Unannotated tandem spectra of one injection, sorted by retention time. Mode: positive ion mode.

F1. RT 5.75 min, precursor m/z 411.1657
269.117: 692, 287.128: 781, 301.143: 710, 329.139: 791, 333.134: 818, 347.150: 932, 365.159: 761, 375.141: 899, 393.150: 929, 411.162: 1000

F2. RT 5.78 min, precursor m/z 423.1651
253.123: 334, 299.127: 384, 313.144: 409, 341.139: 429, 341.176: 359, 359.149: 620, 387.137: 351, 387.185: 473, 405.149: 611, 423.161: 1000

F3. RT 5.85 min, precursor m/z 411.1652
287.128: 643, 301.143: 664, 315.123: 643, 329.138: 718, 333.134: 572, 347.149: 935, 365.160: 556, 375.140: 780, 393.152: 828, 411.160: 1000

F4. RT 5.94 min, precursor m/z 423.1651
299.127: 338, 313.143: 326, 341.139: 317, 341.176: 309, 359.149: 363, 359.187: 321, 377.158: 301, 387.137: 301, 405.148: 442, 423.161: 1000

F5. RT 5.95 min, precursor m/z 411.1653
269.117: 536, 287.128: 663, 301.143: 468, 315.122: 508, 333.133: 502, 347.150: 918, 375.141: 579, 375.185: 473, 393.150: 661, 411.160: 1000

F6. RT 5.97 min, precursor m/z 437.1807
89.060: 333, 173.096: 250, 327.159: 293, 355.154: 354, 359.150: 271, 373.167: 467, 391.175: 315, 401.156: 317, 419.169: 470, 437.184: 1000

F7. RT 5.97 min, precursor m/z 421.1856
255.139: 271, 297.148: 273, 311.164: 304, 325.114: 403, 339.160: 317, 343.121: 442, 357.171: 545, 385.169: 418, 403.183: 472, 421.189: 1000

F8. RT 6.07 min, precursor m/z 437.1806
95.049: 242, 109.065: 248, 313.143: 278, 327.159: 237, 341.139: 256, 355.155: 310, 373.166: 349, 401.153: 254, 419.167: 503, 437.185: 1000

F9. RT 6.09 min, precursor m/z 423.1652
299.128: 338, 341.176: 340, 345.133: 316, 359.148: 340, 359.189: 395, 387.136: 315, 387.186: 435, 405.148: 462, 405.203: 333, 423.161: 1000

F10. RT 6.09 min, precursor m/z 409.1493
285.148: 421, 299.164: 453, 327.159: 500, 331.154: 420, 345.134: 422, 345.171: 743, 373.165: 634, 391.176: 844, 391.223: 840, 409.147: 1000

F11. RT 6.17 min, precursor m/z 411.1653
287.127: 560, 301.143: 531, 329.138: 503, 333.133: 515, 347.107: 806, 347.150: 561, 375.137: 527, 375.187: 532, 393.149: 597, 411.159: 1000

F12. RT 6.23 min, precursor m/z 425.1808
269.117: 494, 301.143: 510, 329.138: 516, 343.158: 466, 347.149: 560, 361.165: 698, 389.158: 618, 407.171: 759, 407.216: 1000, 425.184: 974

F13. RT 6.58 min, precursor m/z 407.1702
283.133: 247, 329.138: 242, 343.154: 298, 343.191: 246, 361.165: 275, 371.146: 251, 375.143: 240, 389.154: 435, 389.279: 414, 407.168: 1000

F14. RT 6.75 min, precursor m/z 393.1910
91.054: 438, 93.070: 443, 109.065: 426, 119.086: 436, 131.086: 475, 269.152: 455, 329.139: 433, 329.175: 704, 357.170: 638, 375.182: 1000

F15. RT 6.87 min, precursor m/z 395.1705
229.122: 418, 271.133: 490, 285.148: 381, 289.143: 418, 331.154: 542, 359.148: 391, 359.188: 379, 377.156: 585, 377.203: 413, 395.167: 1000

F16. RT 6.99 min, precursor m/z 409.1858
109.065: 373, 187.112: 399, 285.148: 371, 313.143: 422, 327.159: 456, 331.154: 560, 345.171: 601, 373.161: 446, 391.173: 723, 409.189: 1000

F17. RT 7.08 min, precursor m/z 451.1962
93.070: 383, 95.049: 369, 95.086: 407, 107.085: 382, 119.085: 393, 121.102: 437, 145.101: 393, 147.081: 379, 199.111: 407, 451.203: 1000

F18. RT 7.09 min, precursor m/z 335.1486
229.122: 344, 243.138: 338, 271.133: 349, 271.169: 398, 289.143: 365, 289.180: 341, 299.164: 394, 317.138: 450, 317.175: 596, 335.147: 1000

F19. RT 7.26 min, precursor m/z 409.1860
109.065: 338, 123.080: 350, 145.102: 311, 225.128: 326, 285.149: 325, 331.154: 332, 345.170: 442, 373.161: 353, 391.172: 506, 409.189: 1000

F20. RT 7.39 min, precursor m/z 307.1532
159.117: 143, 173.097: 161, 187.112: 174, 229.122: 170, 243.138: 175, 247.133: 168, 261.148: 205, 289.143: 250, 289.179: 247, 307.152: 1000

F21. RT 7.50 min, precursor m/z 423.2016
107.086: 862, 109.065: 861, 119.086: 964, 121.101: 845, 173.096: 815, 327.159: 923, 345.170: 906, 359.186: 1000, 391.221: 824, 405.193: 929

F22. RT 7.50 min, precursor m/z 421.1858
93.070: 289, 119.086: 251, 133.101: 211, 145.102: 185, 161.096: 203, 357.171: 227, 375.178: 209, 403.168: 256, 403.220: 239, 421.183: 1000

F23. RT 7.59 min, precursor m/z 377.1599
171.117: 182, 281.154: 178, 299.164: 213, 313.179: 262, 331.154: 172, 331.190: 202, 341.175: 323, 359.148: 173, 359.186: 437, 377.157: 1000

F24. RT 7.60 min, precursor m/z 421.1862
95.049: 203, 119.086: 247, 121.101: 206, 123.081: 230, 133.101: 237, 157.102: 239, 297.149: 227, 403.167: 349, 403.222: 295, 421.182: 1000

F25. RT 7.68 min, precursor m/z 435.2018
107.086: 276, 109.065: 261, 119.086: 233, 135.081: 234, 145.102: 245, 171.116: 250, 173.097: 236, 399.177: 311, 417.184: 386, 435.206: 1000

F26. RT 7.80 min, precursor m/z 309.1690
107.086: 340, 109.101: 382, 161.096: 353, 231.102: 370, 231.138: 526, 245.154: 462, 249.148: 343, 277.143: 443, 291.159: 697, 309.168: 1000

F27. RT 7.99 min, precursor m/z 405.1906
119.085: 187, 121.101: 179, 189.091: 181, 327.159: 188, 341.175: 215, 359.185: 194, 373.164: 178, 387.175: 280, 387.225: 244, 405.189: 1000

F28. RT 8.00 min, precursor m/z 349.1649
243.138: 262, 271.169: 277, 285.148: 278, 285.185: 342, 303.159: 307, 303.195: 262, 313.179: 276, 331.154: 441, 331.191: 539, 349.163: 1000

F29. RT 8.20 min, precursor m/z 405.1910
95.049: 217, 119.086: 255, 133.102: 245, 161.097: 243, 173.096: 232, 369.206: 243, 373.166: 257, 387.177: 452, 387.226: 220, 405.185: 1000

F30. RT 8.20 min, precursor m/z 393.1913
95.085: 308, 107.086: 313, 109.065: 317, 133.102: 311, 157.101: 303, 315.159: 338, 347.188: 290, 361.165: 421, 375.178: 409, 393.188: 1000

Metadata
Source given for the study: environmental samples
MS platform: Q-Exactive
Preparation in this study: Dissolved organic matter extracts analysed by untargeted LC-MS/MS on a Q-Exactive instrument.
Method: Q-Exactive LC-MS/MS
Material: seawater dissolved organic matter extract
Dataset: DOM Scripps Pier - 02162016
Accession: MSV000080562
